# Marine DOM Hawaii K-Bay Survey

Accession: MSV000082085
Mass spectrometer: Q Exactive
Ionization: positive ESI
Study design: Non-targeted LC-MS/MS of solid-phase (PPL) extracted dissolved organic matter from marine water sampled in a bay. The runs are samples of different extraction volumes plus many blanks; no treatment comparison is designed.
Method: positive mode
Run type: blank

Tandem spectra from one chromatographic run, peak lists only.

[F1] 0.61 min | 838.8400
mz,intensity
80.9480,151
82.9452,45
90.9767,436
158.9642,455
196.8651,10
206.8936,32
208.8915,32
216.9228,157
218.9199,56
226.9516,999
227.9552,24
264.8523,10
294.9372,64
362.9265,307
402.8231,10
430.9140,240
431.9175,12
498.9000,22

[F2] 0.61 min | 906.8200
mz,intensity
80.9480,999
82.9450,344
90.9766,712
91.9270,25
96.9219,33
148.9353,26
158.9642,321
196.8644,186
198.8621,165
206.8940,331
208.8911,169
216.9229,737
218.9196,234
226.9512,366
254.8222,188
256.8201,220
258.9316,26
264.8511,54
266.8496,107
274.8813,36
334.8309,26
344.8648,27
382.7648,40
390.7962,80
392.7958,121
400.8269,29
508.7117,42
592.2274,29

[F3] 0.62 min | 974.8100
mz,intensity
80.9480,999
82.9450,348
90.9766,37
96.9218,36
138.9069,74
140.9035,39
196.8645,255
198.8622,286
200.8590,119
206.8943,130
208.8907,56
216.9224,124
226.9507,49
254.8242,245
256.8206,404
258.8187,145
300.7675,39
374.7346,41

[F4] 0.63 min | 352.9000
mz,intensity
80.9481,409
82.9450,44
85.0251,19
124.0868,188
124.8974,118
126.8954,282
148.0871,223
217.2504,23
230.1400,999
231.1433,163
277.0862,33
338.7503,24

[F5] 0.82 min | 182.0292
mz,intensity
80.9453,22
84.9599,12
90.9477,48
97.9687,18
105.9347,18
105.9633,25
108.9584,13
112.9667,14
113.9637,701
116.9661,145
118.8806,18
123.9453,12
128.0191,29
128.9508,23
130.9818,198
131.9537,20
131.9741,280
141.9586,141
144.9975,153
146.9611,15
149.9611,13
154.9817,12
155.9748,14
156.9977,75
159.0132,999
159.9693,143
160.0137,126
175.0081,17

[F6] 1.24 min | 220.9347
mz,intensity
90.9767,999
91.0542,195
107.0487,25
118.0414,54
119.0492,623
135.0440,194
156.9741,17
161.0957,17
163.0390,360
163.0750,22
174.9849,228
178.1227,650
198.0016,81

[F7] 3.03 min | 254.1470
mz,intensity
87.0442,45
90.9766,13
183.9117,21
194.1151,999
195.1185,153
201.9223,11
213.9225,164
231.9327,42
236.9391,29
254.1436,10

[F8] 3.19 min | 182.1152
mz,intensity
90.9475,63
95.0857,14
97.9683,22
99.0443,23
112.9667,27
113.9637,999
123.0806,27
125.0597,33
131.9742,432
137.0603,11
141.9585,161
159.9692,241
165.0910,25
176.9808,52
182.1151,148

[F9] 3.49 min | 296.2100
mz,intensity
84.9597,160
158.9279,135
176.9384,112
186.9227,90
204.9340,188
214.9178,108
222.9439,67
228.9899,18
232.9281,999
250.9389,624
296.2070,86

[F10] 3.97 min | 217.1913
mz,intensity
80.9480,204
90.9767,44
109.1012,197
128.9507,98
146.9618,68
155.1066,70
172.1332,75
173.1172,289
176.9330,84
176.9714,410
194.9434,999
194.9831,119

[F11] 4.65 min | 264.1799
mz,intensity
75.1028,356
83.9062,408
91.0543,960
101.0601,807
128.9539,999
131.0706,934
187.0753,592
205.1220,643

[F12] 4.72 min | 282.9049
mz,intensity
89.0599,87
94.9584,58
179.0022,115
197.0124,999
215.0231,351
220.0282,90
232.9292,84
250.9376,84

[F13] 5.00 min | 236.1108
mz,intensity
90.9768,26
101.0598,136
102.0628,46
159.0654,999
160.0688,140
169.9342,49
172.9766,56
177.0543,202
183.9121,235
185.9285,38
201.9226,188
203.9388,160
212.9456,38
212.9648,50
213.9228,819
219.1013,45
219.9330,38
231.9341,128

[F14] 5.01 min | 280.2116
mz,intensity
80.9226,39
82.9451,256
84.9599,93
90.9770,98
101.0596,167
113.0598,999
114.0629,53
125.9872,41
163.2047,38
216.9506,184
234.9558,89
236.2052,43
241.8844,48
257.9675,68
258.0992,56
262.1061,42
273.9386,47

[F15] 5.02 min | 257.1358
mz,intensity
84.9600,15
140.0681,155
172.1725,17
234.9534,88
257.1364,999

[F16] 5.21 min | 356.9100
mz,intensity
90.9767,999
108.8845,30
151.9845,28
167.0891,31
215.7692,26
220.9349,711
288.9224,302
324.9242,33
329.2448,30
347.8492,36

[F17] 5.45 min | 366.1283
mz,intensity
90.9767,14
140.0680,12
299.1215,219
300.1244,64
325.1018,58
343.1124,999
344.1155,256
366.1278,20

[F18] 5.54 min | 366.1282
mz,intensity
299.1218,228
300.1261,55
325.1017,49
343.1122,999
344.1155,254
366.1289,14

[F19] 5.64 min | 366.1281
mz,intensity
299.1217,220
300.1243,61
325.1017,40
325.8689,12
343.1121,999
344.1156,278
366.1266,13

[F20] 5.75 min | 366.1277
mz,intensity
90.9770,13
160.0568,10
231.0596,66
283.9566,13
299.1213,236
300.1246,48
325.1016,54
326.1048,12
343.1121,999
344.1154,300
366.1265,16

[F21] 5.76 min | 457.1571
mz,intensity
87.0445,46
87.9903,51
89.0598,121
133.0864,91
152.8797,52
364.8979,59
457.1577,999

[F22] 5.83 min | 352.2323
mz,intensity
90.9765,30
91.9255,21
103.9192,19
109.8846,19
124.0870,28
134.9154,20
148.0863,26
177.1625,19
230.1397,262
249.1937,407
250.1968,86
292.1990,948
293.2031,225
352.2320,999

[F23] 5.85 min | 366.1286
mz,intensity
82.9294,14
90.9767,19
94.8670,13
140.0678,21
299.1212,262
300.1245,61
325.1014,24
330.9300,15
343.1121,999
344.1148,265
366.1288,32

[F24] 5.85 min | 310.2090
mz,intensity
104.8644,12
113.9689,10
250.1775,999
251.1806,174
286.9223,74

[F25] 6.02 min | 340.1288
mz,intensity
80.9480,27
90.9767,23
133.1164,15
162.1887,14
245.1934,15
245.2247,14
299.1005,22
317.1126,999
318.1157,236
327.3509,21
335.1230,200
336.1259,32
340.1280,187

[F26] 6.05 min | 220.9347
mz,intensity
90.9767,999
91.0544,131
91.9800,11
114.0555,12
118.0414,14
119.0491,417
135.0439,139
145.0641,22
156.9736,16
163.0390,251
163.0749,72
174.9850,174
178.1225,436
198.0003,84

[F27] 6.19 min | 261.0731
mz,intensity
90.9767,999
95.8564,16
220.9346,36
229.9985,26
230.0334,19
237.9085,41
261.0728,369

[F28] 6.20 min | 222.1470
mz,intensity
90.9767,63
91.0544,262
107.9738,27
118.0408,41
119.0492,790
120.0522,62
121.0647,40
135.0440,264
149.0235,171
158.9718,39
159.1165,32
163.0391,546
163.0751,155
176.9806,629
177.0548,37
178.1227,781
179.1256,40
194.9909,124
199.9964,679
222.1462,999

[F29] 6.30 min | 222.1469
mz,intensity
90.9771,25
91.0543,97
119.0490,445
120.0526,19
135.0435,124
145.0656,19
149.0236,115
149.0963,19
163.0390,214
163.0755,99
164.0425,30
174.9852,19
176.9807,334
177.0545,31
178.1225,396
179.1257,38
194.9907,76
199.9966,336
210.0961,16
222.1470,999

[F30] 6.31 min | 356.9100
mz,intensity
83.8729,31
90.9766,999
97.8955,32
117.1004,31
124.0863,35
201.8882,38
220.9346,948
288.9214,335
322.9265,36
